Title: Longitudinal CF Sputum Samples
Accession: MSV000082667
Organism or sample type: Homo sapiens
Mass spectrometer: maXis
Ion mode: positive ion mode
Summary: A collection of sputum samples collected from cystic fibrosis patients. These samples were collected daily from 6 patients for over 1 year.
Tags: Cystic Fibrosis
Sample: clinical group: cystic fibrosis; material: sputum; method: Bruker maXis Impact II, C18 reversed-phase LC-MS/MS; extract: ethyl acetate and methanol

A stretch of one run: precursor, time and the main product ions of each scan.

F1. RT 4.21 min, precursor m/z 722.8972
1) mass=72.0759;height=31
2) mass=86.0910;height=62
3) mass=129.0977;height=12
4) mass=136.0722;height=32
5) mass=145.0586;height=20
6) mass=155.0784;height=14
7) mass=173.1281;height=15
8) mass=185.1627;height=100
9) mass=187.1062;height=100
10) mass=205.1018;height=14
11) mass=213.1619;height=37
12) mass=233.0944;height=11
13) mass=243.1318;height=14
14) mass=267.1144;height=15
15) mass=288.1559;height=19
16) mass=299.1348;height=15
17) mass=303.1329;height=14
18) mass=341.1473;height=12
19) mass=368.1564;height=17
20) mass=386.1696;height=14
21) mass=517.2087;height=15
22) mass=629.3340;height=19

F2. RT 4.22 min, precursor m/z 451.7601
1) mass=70.0606;height=19
2) mass=72.0756;height=8
3) mass=86.0917;height=39
4) mass=112.0829;height=6
5) mass=113.0669;height=8
6) mass=120.0781;height=10
7) mass=128.1041;height=8
8) mass=173.1272;height=100
9) mass=174.1299;height=13
10) mass=185.1013;height=26
11) mass=195.1111;height=14
12) mass=201.1201;height=7
13) mass=217.1357;height=6
14) mass=237.1338;height=29
15) mass=254.1619;height=39
16) mass=255.1648;height=9
17) mass=259.1566;height=13
18) mass=302.1724;height=16
19) mass=373.2359;height=14
20) mass=384.2025;height=10
21) mass=401.2307;height=16
22) mass=449.2391;height=7

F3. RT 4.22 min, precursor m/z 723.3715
1) mass=70.0597;height=19
2) mass=72.0756;height=30
3) mass=86.0914;height=64
4) mass=129.0988;height=15
5) mass=136.0731;height=41
6) mass=155.0815;height=24
7) mass=157.0953;height=14
8) mass=185.0906;height=16
9) mass=185.1635;height=100
10) mass=187.1066;height=64
11) mass=198.0836;height=14
12) mass=201.1217;height=14
13) mass=202.0845;height=14
14) mass=205.0983;height=14
15) mass=213.1596;height=48
16) mass=240.1340;height=15
17) mass=285.1215;height=18
18) mass=368.1564;height=22
19) mass=386.1696;height=28
20) mass=517.2119;height=17
21) mass=629.3365;height=23
22) mass=629.8336;height=23

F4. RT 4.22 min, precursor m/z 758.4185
1) mass=70.0599;height=8
2) mass=84.0759;height=3
3) mass=86.0927;height=10
4) mass=171.1114;height=3
5) mass=173.0905;height=9
6) mass=185.1275;height=3
7) mass=187.1063;height=100
8) mass=188.1095;height=14
9) mass=199.1097;height=5
10) mass=201.0859;height=12
11) mass=215.1388;height=4
12) mass=270.1421;height=4
13) mass=288.1557;height=17
14) mass=357.1414;height=4
15) mass=371.1953;height=3
16) mass=416.2153;height=3
17) mass=428.2511;height=4
18) mass=442.2275;height=3
19) mass=470.2253;height=4
20) mass=508.7724;height=3
21) mass=527.3118;height=5
22) mass=529.2982;height=5

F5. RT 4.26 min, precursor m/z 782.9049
1) mass=70.0590;height=14
2) mass=84.0763;height=30
3) mass=86.0916;height=14
4) mass=116.0673;height=23
5) mass=129.0993;height=100
6) mass=130.1042;height=12
7) mass=157.1322;height=10
8) mass=159.0746;height=9
9) mass=173.1258;height=46
10) mass=187.0671;height=14
11) mass=200.1349;height=12
12) mass=201.1223;height=24
13) mass=213.0864;height=17
14) mass=231.0950;height=16
15) mass=240.1296;height=19
16) mass=244.0930;height=9
17) mass=258.1079;height=17
18) mass=342.1308;height=18
19) mass=343.1581;height=8
20) mass=386.2045;height=15
21) mass=470.2234;height=14
22) mass=528.2750;height=8

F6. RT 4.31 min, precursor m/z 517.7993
1) mass=84.0396;height=28
2) mass=84.0762;height=29
3) mass=86.0916;height=21
4) mass=90.0509;height=14
5) mass=102.0508;height=28
6) mass=120.0776;height=97
7) mass=121.0801;height=9
8) mass=129.0994;height=50
9) mass=141.0987;height=7
10) mass=155.0799;height=10
11) mass=173.1268;height=100
12) mass=174.1299;height=7
13) mass=177.1010;height=14
14) mass=201.0861;height=56
15) mass=201.1227;height=38
16) mass=205.0969;height=8
17) mass=228.1350;height=10
18) mass=228.1698;height=15
19) mass=242.1492;height=12
20) mass=300.1923;height=7
21) mass=370.2448;height=10
22) mass=499.3221;height=11

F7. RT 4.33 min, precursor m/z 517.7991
1) mass=84.0399;height=31
2) mass=84.0767;height=32
3) mass=86.0915;height=19
4) mass=90.0504;height=15
5) mass=102.0506;height=35
6) mass=120.0773;height=100
7) mass=121.0804;height=12
8) mass=129.0989;height=45
9) mass=155.0800;height=10
10) mass=157.1320;height=9
11) mass=173.1267;height=90
12) mass=174.1296;height=10
13) mass=177.1004;height=12
14) mass=185.1271;height=9
15) mass=186.1266;height=8
16) mass=201.0871;height=46
17) mass=201.1220;height=46
18) mass=228.1690;height=10
19) mass=242.1496;height=9
20) mass=361.2221;height=8
21) mass=370.2454;height=10
22) mass=499.3275;height=12

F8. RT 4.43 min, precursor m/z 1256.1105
1) mass=115.0837;height=7
2) mass=198.1234;height=8
3) mass=211.1443;height=6
4) mass=226.1184;height=50
5) mass=227.1205;height=7
6) mass=324.1551;height=5
7) mass=341.1827;height=100
8) mass=342.1840;height=23
9) mass=343.1845;height=5
10) mass=355.1604;height=10
11) mass=389.1801;height=5
12) mass=504.2474;height=15
13) mass=565.2991;height=7
14) mass=599.3218;height=4
15) mass=714.3870;height=10
16) mass=715.3773;height=6
17) mass=728.3563;height=12
18) mass=1068.5503;height=10
19) mass=1069.5264;height=7
20) mass=1085.5133;height=8
21) mass=1086.0234;height=4
22) mass=1247.5560;height=4

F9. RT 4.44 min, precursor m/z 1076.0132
1) mass=70.0605;height=8
2) mass=115.0832;height=9
3) mass=136.0723;height=8
4) mass=137.0762;height=11
5) mass=211.1415;height=11
6) mass=226.1185;height=89
7) mass=227.1207;height=16
8) mass=324.1516;height=14
9) mass=341.1828;height=100
10) mass=342.1861;height=19
11) mass=355.1580;height=18
12) mass=374.2060;height=8
13) mass=504.2509;height=10
14) mass=566.2981;height=8
15) mass=585.3029;height=6
16) mass=714.3780;height=9
17) mass=728.3647;height=8
18) mass=729.3620;height=6
19) mass=761.4058;height=7
20) mass=775.3337;height=7
21) mass=886.3687;height=9
22) mass=1068.5486;height=7

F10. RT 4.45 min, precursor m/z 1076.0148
1) mass=70.0610;height=9
2) mass=115.0822;height=10
3) mass=136.0759;height=11
4) mass=198.1221;height=10
5) mass=226.1165;height=100
6) mass=227.1046;height=12
7) mass=227.1214;height=21
8) mass=244.1322;height=14
9) mass=278.1570;height=7
10) mass=324.1533;height=21
11) mass=341.1821;height=70
12) mass=342.1867;height=16
13) mass=355.1603;height=16
14) mass=389.1815;height=11
15) mass=504.2510;height=11
16) mass=551.2858;height=7
17) mass=565.3049;height=8
18) mass=599.3156;height=6
19) mass=714.3814;height=7
20) mass=728.3654;height=12
21) mass=729.3679;height=7
22) mass=886.3655;height=7

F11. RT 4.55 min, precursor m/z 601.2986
1) mass=84.0387;height=6
2) mass=86.0930;height=46
3) mass=115.0462;height=10
4) mass=116.0672;height=40
5) mass=120.0772;height=11
6) mass=129.0973;height=11
7) mass=143.1160;height=10
8) mass=200.1388;height=10
9) mass=229.1545;height=8
10) mass=231.1143;height=38
11) mass=232.1154;height=7
12) mass=240.1350;height=6
13) mass=243.1178;height=8
14) mass=259.1068;height=100
15) mass=260.1085;height=17
16) mass=288.1359;height=45
17) mass=289.1245;height=6
18) mass=316.1295;height=97
19) mass=317.1339;height=15
20) mass=345.1575;height=20
21) mass=373.1514;height=46
22) mass=374.1520;height=10

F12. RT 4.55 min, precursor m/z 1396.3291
1) mass=126.0494;height=5
2) mass=138.0504;height=8
3) mass=167.0350;height=6
4) mass=168.0616;height=18
5) mass=186.0728;height=11
6) mass=204.0843;height=58
7) mass=234.1123;height=5
8) mass=274.0916;height=100
9) mass=275.0945;height=21
10) mass=292.1040;height=85
11) mass=293.1079;height=11
12) mass=366.1381;height=61
13) mass=367.1438;height=11
14) mass=407.1717;height=10
15) mass=454.1547;height=8
16) mass=512.1923;height=11
17) mass=569.2366;height=5
18) mass=657.2335;height=26
19) mass=658.2309;height=11
20) mass=715.3636;height=6
21) mass=803.2913;height=18
22) mass=804.2943;height=5

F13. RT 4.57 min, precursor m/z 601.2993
1) mass=70.0593;height=27
2) mass=84.0394;height=16
3) mass=84.0760;height=50
4) mass=86.0927;height=62
5) mass=87.0948;height=13
6) mass=116.0664;height=40
7) mass=120.0777;height=19
8) mass=129.0991;height=66
9) mass=173.1269;height=35
10) mass=185.0911;height=13
11) mass=213.0869;height=17
12) mass=226.1147;height=15
13) mass=231.1118;height=31
14) mass=237.1331;height=18
15) mass=240.1375;height=20
16) mass=259.1081;height=97
17) mass=288.1351;height=38
18) mass=316.1303;height=100
19) mass=317.1340;height=18
20) mass=342.1280;height=12
21) mass=373.1522;height=42
22) mass=374.1535;height=13

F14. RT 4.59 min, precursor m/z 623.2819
1) mass=136.0746;height=21
2) mass=289.9437;height=19
3) mass=323.1425;height=23
4) mass=393.9739;height=20
5) mass=480.2193;height=19
6) mass=526.2233;height=43
7) mass=540.0084;height=69
8) mass=558.0239;height=23
9) mass=623.2770;height=100

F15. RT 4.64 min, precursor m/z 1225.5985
1) mass=126.0512;height=14
2) mass=138.0524;height=6
3) mass=144.0627;height=8
4) mass=147.0733;height=5
5) mass=167.0314;height=10
6) mass=179.0317;height=5
7) mass=186.0769;height=30
8) mass=197.0416;height=7
9) mass=204.0861;height=50
10) mass=205.0936;height=5
11) mass=234.1107;height=9
12) mass=256.0786;height=9
13) mass=274.0926;height=100
14) mass=275.0953;height=9
15) mass=292.1036;height=54
16) mass=293.1052;height=6
17) mass=366.1422;height=5
18) mass=430.2281;height=5
19) mass=495.1838;height=19
20) mass=496.1859;height=5
21) mass=657.2313;height=5
22) mass=715.3600;height=5

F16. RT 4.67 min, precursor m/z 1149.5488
1) mass=70.0599;height=6
2) mass=115.0825;height=4
3) mass=198.1223;height=6
4) mass=211.1463;height=4
5) mass=226.1181;height=61
6) mass=227.0989;height=12
7) mass=324.1572;height=4
8) mass=341.1823;height=100
9) mass=342.1896;height=17
10) mass=355.1695;height=9
11) mass=374.2122;height=7
12) mass=389.1819;height=12
13) mass=504.2453;height=9
14) mass=505.2541;height=6
15) mass=565.3009;height=8
16) mass=599.3184;height=6
17) mass=642.3225;height=4
18) mass=714.3698;height=7
19) mass=728.3607;height=14
20) mass=1033.4365;height=11
21) mass=1034.4561;height=4
22) mass=1068.5314;height=7

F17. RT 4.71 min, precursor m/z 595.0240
1) mass=84.0763;height=13
2) mass=86.0922;height=74
3) mass=110.0662;height=9
4) mass=115.0465;height=8
5) mass=129.0995;height=100
6) mass=186.1234;height=37
7) mass=200.1381;height=9
8) mass=219.1317;height=10
9) mass=228.1377;height=15
10) mass=242.1873;height=12
11) mass=267.1844;height=7
12) mass=269.1252;height=9
13) mass=285.1190;height=8
14) mass=285.1636;height=8
15) mass=299.2079;height=10
16) mass=313.2192;height=7
17) mass=341.2197;height=10
18) mass=347.2306;height=8
19) mass=370.1783;height=11
20) mass=398.2822;height=13
21) mass=517.3420;height=7
22) mass=571.2495;height=12

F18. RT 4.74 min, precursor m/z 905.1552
1) mass=86.0913;height=36
2) mass=129.0995;height=21
3) mass=130.0468;height=32
4) mass=147.0742;height=35
5) mass=159.0896;height=22
6) mass=169.0958;height=15
7) mass=173.0899;height=18
8) mass=201.0855;height=22
9) mass=217.0812;height=18
10) mass=234.1078;height=100
11) mass=238.1185;height=21
12) mass=256.1298;height=32
13) mass=298.1562;height=16
14) mass=315.1807;height=17
15) mass=357.1392;height=13
16) mass=369.2152;height=20
17) mass=430.2321;height=29
18) mass=527.3007;height=18
19) mass=555.2897;height=14
20) mass=683.3852;height=15
21) mass=701.3463;height=26
22) mass=903.4429;height=20

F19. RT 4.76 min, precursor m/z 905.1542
1) mass=70.0606;height=20
2) mass=86.0916;height=41
3) mass=129.0989;height=19
4) mass=130.0472;height=20
5) mass=141.0995;height=18
6) mass=147.0741;height=47
7) mass=159.0892;height=25
8) mass=169.0946;height=18
9) mass=173.0911;height=20
10) mass=201.0860;height=23
11) mass=217.0814;height=22
12) mass=234.1077;height=100
13) mass=238.1172;height=23
14) mass=256.1286;height=30
15) mass=315.1812;height=17
16) mass=357.1418;height=18
17) mass=369.2142;height=21
18) mass=430.2316;height=39
19) mass=527.3011;height=16
20) mass=555.2927;height=16
21) mass=701.3480;height=20
22) mass=903.4380;height=18

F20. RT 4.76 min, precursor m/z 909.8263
1) mass=86.0917;height=23
2) mass=129.0997;height=14
3) mass=130.0469;height=16
4) mass=147.0740;height=35
5) mass=159.0894;height=22
6) mass=169.0958;height=13
7) mass=173.0893;height=17
8) mass=201.0857;height=18
9) mass=217.0802;height=23
10) mass=234.1075;height=100
11) mass=238.1201;height=19
12) mass=256.1286;height=23
13) mass=284.1612;height=15
14) mass=298.1524;height=16
15) mass=315.1800;height=13
16) mass=351.2025;height=15
17) mass=369.2141;height=21
18) mass=430.2321;height=37
19) mass=555.2952;height=14
20) mass=683.3906;height=13
21) mass=699.3737;height=12
22) mass=715.3632;height=21

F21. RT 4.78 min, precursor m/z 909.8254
1) mass=70.0597;height=19
2) mass=86.0919;height=42
3) mass=129.0992;height=26
4) mass=130.0463;height=26
5) mass=147.0738;height=41
6) mass=159.0898;height=26
7) mass=169.1327;height=15
8) mass=173.0900;height=19
9) mass=197.1275;height=16
10) mass=201.0851;height=20
11) mass=217.0811;height=26
12) mass=234.1080;height=100
13) mass=238.1178;height=21
14) mass=256.1287;height=25
15) mass=298.1564;height=17
16) mass=315.1825;height=20
17) mass=357.1427;height=19
18) mass=369.2133;height=37
19) mass=430.2321;height=39
20) mass=683.3895;height=16
21) mass=715.3627;height=20
22) mass=903.4417;height=22

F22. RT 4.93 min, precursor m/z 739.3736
1) mass=70.0592;height=15
2) mass=72.0734;height=10
3) mass=86.0920;height=6
4) mass=98.0545;height=6
5) mass=101.0670;height=9
6) mass=115.0817;height=6
7) mass=118.0840;height=6
8) mass=129.0976;height=8
9) mass=136.0729;height=100
10) mass=137.0767;height=8
11) mass=172.0586;height=8
12) mass=181.0597;height=13
13) mass=198.1257;height=10
14) mass=217.0810;height=27
15) mass=226.1195;height=27
16) mass=235.1437;height=8
17) mass=245.0757;height=12
18) mass=264.1241;height=6
19) mass=281.1505;height=33
20) mass=313.1491;height=11
21) mass=323.1695;height=17
22) mass=653.8422;height=10

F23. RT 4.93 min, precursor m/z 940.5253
1) mass=212.1382;height=4
2) mass=237.1377;height=16
3) mass=263.1416;height=6
4) mass=384.2052;height=8
5) mass=425.2376;height=6
6) mass=937.4426;height=8
7) mass=940.5267;height=100

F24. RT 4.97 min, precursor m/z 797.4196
1) mass=86.0911;height=20
2) mass=116.0654;height=9
3) mass=169.1317;height=100
4) mass=170.1330;height=9
5) mass=197.1269;height=58
6) mass=198.1311;height=12
7) mass=211.1424;height=6
8) mass=215.1384;height=6
9) mass=259.1079;height=9
10) mass=288.1348;height=6
11) mass=312.1934;height=32
12) mass=313.1944;height=13
13) mass=316.1292;height=32
14) mass=345.1554;height=13
15) mass=373.1531;height=62
16) mass=374.1560;height=13
17) mass=458.2397;height=41
18) mass=459.2435;height=10
19) mass=486.2357;height=48
20) mass=487.2428;height=10
21) mass=583.2858;height=11
22) mass=682.3539;height=6

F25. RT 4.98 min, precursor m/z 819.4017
1) mass=86.0927;height=3
2) mass=486.2238;height=3
3) mass=676.3306;height=5
4) mass=722.3611;height=8
5) mass=723.3528;height=3
6) mass=819.4011;height=100

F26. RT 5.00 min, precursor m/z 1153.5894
1) mass=169.1324;height=15
2) mass=183.1472;height=4
3) mass=211.1439;height=4
4) mass=262.1029;height=7
5) mass=326.1717;height=7
6) mass=373.1522;height=10
7) mass=407.2654;height=2
8) mass=454.2331;height=2
9) mass=458.2419;height=10
10) mass=459.2454;height=2
11) mass=472.2421;height=100
12) mass=473.2448;height=25
13) mass=474.2472;height=4
14) mass=486.2354;height=22
15) mass=487.2393;height=6
16) mass=522.2925;height=3
17) mass=583.2908;height=5
18) mass=654.3638;height=4
19) mass=668.3609;height=21
20) mass=669.3672;height=7
21) mass=682.3576;height=8
22) mass=683.3534;height=3

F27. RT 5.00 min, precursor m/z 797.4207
1) mass=70.0599;height=7
2) mass=86.0913;height=21
3) mass=116.0677;height=10
4) mass=169.1314;height=100
5) mass=170.1358;height=9
6) mass=197.1266;height=62
7) mass=198.1264;height=6
8) mass=259.1081;height=10
9) mass=288.1359;height=11
10) mass=312.1912;height=29
11) mass=313.1938;height=7
12) mass=316.1311;height=48
13) mass=317.1318;height=10
14) mass=345.1570;height=12
15) mass=373.1526;height=80
16) mass=374.1541;height=22
17) mass=441.2242;height=5
18) mass=458.2401;height=52
19) mass=459.2404;height=16
20) mass=486.2362;height=61
21) mass=487.2404;height=12
22) mass=583.2874;height=13

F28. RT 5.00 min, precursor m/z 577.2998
1) mass=70.0600;height=27
2) mass=86.0914;height=50
3) mass=130.0466;height=47
4) mass=147.0743;height=44
5) mass=169.1327;height=60
6) mass=183.1484;height=87
7) mass=184.1506;height=17
8) mass=185.0549;height=23
9) mass=197.1283;height=31
10) mass=211.1420;height=36
11) mass=231.1113;height=60
12) mass=259.1089;height=85
13) mass=262.1053;height=59
14) mass=288.1345;height=19
15) mass=316.1300;height=100
16) mass=326.1724;height=52
17) mass=327.1749;height=34
18) mass=345.1534;height=30
19) mass=373.1518;height=69
20) mass=458.2419;height=26
21) mass=472.2430;height=58
22) mass=473.2427;height=20

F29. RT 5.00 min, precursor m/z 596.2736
1) mass=346.6584;height=25
2) mass=347.1596;height=9
3) mass=358.1952;height=8
4) mass=394.1888;height=7
5) mass=409.1898;height=9
6) mass=451.7288;height=69
7) mass=452.2263;height=32
8) mass=452.7325;height=10
9) mass=465.7246;height=7
10) mass=474.2429;height=8
11) mass=474.7372;height=8
12) mass=478.2374;height=12
13) mass=478.7445;height=12
14) mass=487.2466;height=100
15) mass=487.7464;height=48
16) mass=488.2502;height=19
17) mass=488.7468;height=7
18) mass=523.2362;height=32
19) mass=523.7396;height=9
20) mass=532.2454;height=16
21) mass=532.7448;height=8
22) mass=596.2747;height=20

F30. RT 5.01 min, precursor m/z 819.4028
1) mass=86.0915;height=7
2) mass=676.3193;height=5
3) mass=722.3479;height=9
4) mass=819.4016;height=100
